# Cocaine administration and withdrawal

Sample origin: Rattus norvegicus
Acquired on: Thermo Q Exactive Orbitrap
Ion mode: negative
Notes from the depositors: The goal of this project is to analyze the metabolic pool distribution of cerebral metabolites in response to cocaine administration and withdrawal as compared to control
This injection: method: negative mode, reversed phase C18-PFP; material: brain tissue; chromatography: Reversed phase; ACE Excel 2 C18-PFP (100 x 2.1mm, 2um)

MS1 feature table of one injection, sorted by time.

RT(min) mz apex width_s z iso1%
0.58 133.0 1.9e5 3 1 5
0.58 147.0 1.3e6 3 1 6
0.58 259.0 2.0e5 3 1 13
0.58 115.0 5.1e4 3 1 13
0.58 103.0 4.7e4 3 1 6
0.58 87.0 4.6e4 3 - -
0.59 96.9 9.3e5 2 - -
0.59 171.0 7.0e5 3 1 4
0.59 268.9 5.8e5 2 1 4
0.59 292.9 5.4e5 2 - -
0.59 366.8 5.2e5 2 - -
0.59 117.0 2.8e5 2 1 6
0.59 390.7 2.1e5 2 - -
0.59 129.0 1.9e5 3 1 8
0.59 357.0 1.9e5 2 1 9
0.59 464.6 1.6e5 2 - -
0.59 343.0 1.6e5 2 1 8
0.59 145.0 1.6e5 2 - -
0.59 454.7 1.3e5 2 - -
0.59 440.7 1.3e5 2 - -
0.59 174.1 9.5e4 3 - -
0.59 488.6 6.1e4 2 - -
0.59 471.9 5.3e4 2 - -
0.59 528.8 5.3e4 2 - -
0.59 387.0 5.0e4 3 - -
0.60 300.1 1.7e5 2 - -
0.60 397.9 1.3e5 2 - -
0.60 101.0 6.7e4 3 - -
0.60 495.8 6.1e4 2 1 35
0.60 177.0 4.8e4 2 - -
0.60 238.0 1.6e5 2 - -
0.60 431.0 1.4e5 3 - -
0.60 188.1 6.7e4 2 - -
0.60 573.7 4.8e4 2 1 60
0.60 672.7 4.5e4 2 - -
0.60 175.1 4.3e4 2 - -
0.60 355.8 4.3e4 1 - -
0.60 433.9 4.1e4 2 - -
0.60 616.8 4.0e4 2 - -
0.61 244.0 4.8e5 2 - -
